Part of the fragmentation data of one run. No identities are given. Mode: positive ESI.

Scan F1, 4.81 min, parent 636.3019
621.301 : 100; 565.236 : 46; 563.233 : 15; 184.069 : 4

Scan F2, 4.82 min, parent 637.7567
621.308 : 100; 565.246 : 22; 509.184 : 31; 453.122 : 8; 335.177 : 5; 279.114 : 5; 271.205 : 3; 223.052 : 4

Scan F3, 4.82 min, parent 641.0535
624.317 : 56; 623.315 : 100; 622.309 : 4; 568.257 : 7; 567.254 : 18; 566.251 : 2; 512.193 : 10; 511.189 : 26; 510.185 : 10; 509.187 : 3; 455.128 : 6; 454.121 : 4; 337.184 : 3; 336.181 : 3; 280.116 : 3; 279.114 : 3; 272.208 : 2; 224.056 : 3; 223.052 : 4

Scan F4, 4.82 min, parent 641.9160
625.333 : 2; 625.302 : 2; 624.317 : 100; 623.318 : 3; 568.257 : 16; 567.250 : 6; 512.195 : 16; 511.191 : 9; 510.192 : 3; 456.132 : 4; 455.129 : 4; 279.110 : 2

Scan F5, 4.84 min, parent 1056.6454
719.272 : 2; 638.333 : 31; 621.307 : 100; 565.244 : 8; 509.181 : 5

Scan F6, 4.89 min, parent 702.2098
702.211 : 100; 685.197 : 3; 667.172 : 13; 651.132 : 2; 644.290 : 29; 643.289 : 16; 519.137 : 4; 445.118 : 43; 429.089 : 37; 389.107 : 2; 371.101 : 56; 359.028 : 5; 355.070 : 61; 353.938 : 2; 341.016 : 24; 324.985 : 1; 315.091 : 3; 299.062 : 3; 297.082 : 11; 285.010 : 3; 281.051 : 14; 268.984 : 1; 266.998 : 8; 225.043 : 1; 223.064 : 13; 207.031 : 2; 184.075 : 2; 149.044 : 2; 73.049 : 2

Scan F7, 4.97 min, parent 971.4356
971.444 : 59; 683.226 : 24; 683.201 : 5; 659.277 : 5; 643.278 : 18; 639.338 : 6; 638.335 : 38; 622.352 : 8; 622.307 : 44; 621.310 : 100; 565.242 : 9; 510.175 : 2; 351.203 : 4

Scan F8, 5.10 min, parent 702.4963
702.504 : 100; 685.519 : 3; 685.447 : 1; 685.216 : 1; 644.296 : 5; 643.305 : 4; 445.122 : 12; 429.088 : 6; 371.104 : 9; 355.070 : 9; 341.021 : 5; 297.094 : 1; 297.078 : 4; 281.048 : 4; 266.991 : 1; 223.068 : 1; 223.058 : 1; 184.074 : 21; 149.042 : 1; 133.086 : 1

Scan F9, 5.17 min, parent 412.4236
412.423 : 92; 395.387 : 30; 395.350 : 7; 395.261 : 34; 382.248 : 5; 377.244 : 2; 377.210 : 3; 376.313 : 2; 367.367 : 2; 367.271 : 2; 354.376 : 4; 352.041 : 14; 311.018 : 5; 310.978 : 7; 297.276 : 7; 293.012 : 2; 292.997 : 6; 251.000 : 5; 233.176 : 5; 232.981 : 23; 228.238 : 2; 218.023 : 8; 217.016 : 6; 184.068 : 2; 175.131 : 3; 163.151 : 2; 148.889 : 3; 117.088 : 4; 109.104 : 4; 100.113 : 6; 87.045 : 6; 59.062 : 100

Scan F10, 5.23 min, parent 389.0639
389.064 : 6; 371.054 : 18; 195.036 : 100; 134.979 : 4; 116.969 : 24

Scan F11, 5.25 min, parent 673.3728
656.465 : 5; 655.423 : 10; 638.155 : 10; 548.036 : 9; 548.006 : 18; 508.980 : 4; 479.407 : 13; 195.038 : 19; 184.073 : 100

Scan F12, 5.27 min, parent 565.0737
565.073 : 12; 371.054 : 100; 353.038 : 10; 329.004 : 17; 310.994 : 7; 268.953 : 6; 195.035 : 21

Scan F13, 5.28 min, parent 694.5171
694.512 : 100; 664.974 : 12; 664.952 : 2; 654.397 : 4; 579.541 : 1; 492.474 : 7; 474.484 : 1; 474.461 : 12; 458.420 : 5; 448.780 : 1; 419.242 : 1; 184.073 : 2

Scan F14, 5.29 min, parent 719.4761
719.466 : 61; 702.445 : 94; 646.383 : 10; 616.419 : 20; 496.291 : 3; 496.269 : 6; 484.269 : 6; 219.174 : 100; 184.073 : 49

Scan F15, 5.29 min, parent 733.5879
733.584 : 30; 675.537 : 100; 184.073 : 30

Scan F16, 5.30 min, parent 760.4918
760.481 : 100; 758.126 : 7; 743.499 : 5; 701.416 : 4; 700.547 : 10; 690.095 : 8; 601.531 : 13; 372.047 : 3; 371.055 : 3; 355.066 : 3; 195.034 : 7; 185.078 : 12; 184.073 : 87; 59.065 : 7

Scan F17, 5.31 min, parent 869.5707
869.567 : 18; 675.537 : 100; 184.073 : 17

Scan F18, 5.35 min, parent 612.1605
612.162 : 53; 595.171 : 6; 595.130 : 19; 373.077 : 11; 371.095 : 4; 355.070 : 88; 299.064 : 25; 297.084 : 67; 281.052 : 100; 266.998 : 9; 265.022 : 4; 225.045 : 4; 223.064 : 35; 209.014 : 4; 207.031 : 7

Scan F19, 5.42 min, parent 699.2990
697.548 : 58; 697.509 : 7; 682.411 : 48; 654.439 : 59; 654.429 : 21; 640.452 : 47; 639.457 : 47; 638.420 : 70; 516.461 : 38; 515.455 : 19; 514.453 : 6; 419.228 : 11; 253.085 : 4; 184.074 : 100; 146.982 : 13; 119.085 : 39; 86.098 : 13

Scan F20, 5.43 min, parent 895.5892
895.584 : 18; 701.556 : 100; 184.073 : 16

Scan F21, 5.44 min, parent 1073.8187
1073.815 : 71; 724.535 : 4; 723.537 : 100; 664.466 : 16; 540.467 : 7

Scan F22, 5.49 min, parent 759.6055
701.555 : 100; 699.530 : 3; 184.073 : 33

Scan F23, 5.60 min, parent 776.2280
776.227 : 100; 773.767 : 1; 741.194 : 13; 717.462 : 1; 593.448 : 1; 593.160 : 1; 519.139 : 4; 503.108 : 11; 445.120 : 18; 429.087 : 18; 415.033 : 3; 389.110 : 3; 371.100 : 36; 359.028 : 2; 355.069 : 33; 341.017 : 12; 299.061 : 3; 297.082 : 5; 285.009 : 1; 281.050 : 12; 268.976 : 1; 267.000 : 4; 225.042 : 1; 223.062 : 4; 221.085 : 1; 207.029 : 1; 185.074 : 1; 184.073 : 7; 149.044 : 1; 147.068 : 1

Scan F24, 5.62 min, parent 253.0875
195.037 : 100; 134.980 : 5; 116.968 : 51; 59.063 : 36

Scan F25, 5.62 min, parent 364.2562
364.257 : 100; 355.256 : 17; 347.150 : 9; 287.226 : 4; 222.022 : 3; 195.038 : 10; 180.956 : 15; 162.948 : 6; 118.920 : 2; 113.061 : 7; 86.099 : 9

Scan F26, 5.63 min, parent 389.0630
389.064 : 7; 371.055 : 18; 195.035 : 100; 134.978 : 3; 116.968 : 25

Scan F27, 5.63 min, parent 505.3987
505.398 : 100; 444.982 : 5; 59.063 : 59

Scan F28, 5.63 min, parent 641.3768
641.379 : 38; 624.321 : 12; 371.047 : 4; 371.025 : 4; 195.035 : 100; 116.969 : 11; 114.953 : 2

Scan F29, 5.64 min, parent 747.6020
747.599 : 45; 689.557 : 100; 184.073 : 35

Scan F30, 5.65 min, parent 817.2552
817.258 : 100; 804.565 : 4; 804.534 : 1; 800.551 : 3; 800.523 : 6; 759.569 : 1; 758.534 : 1; 711.568 : 3; 709.039 : 4; 532.277 : 3; 480.289 : 1; 470.240 : 2; 220.171 : 1; 219.173 : 13; 195.030 : 3; 185.080 : 2; 184.076 : 1; 179.108 : 4; 59.063 : 10

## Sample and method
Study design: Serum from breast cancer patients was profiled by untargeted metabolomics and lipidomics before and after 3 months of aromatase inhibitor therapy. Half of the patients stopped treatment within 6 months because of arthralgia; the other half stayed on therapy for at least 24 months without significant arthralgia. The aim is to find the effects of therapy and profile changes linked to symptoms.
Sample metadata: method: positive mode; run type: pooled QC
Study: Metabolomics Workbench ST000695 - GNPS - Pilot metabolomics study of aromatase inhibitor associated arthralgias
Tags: Metabolomics Workbench, ST000695, MS analysis
MassIVE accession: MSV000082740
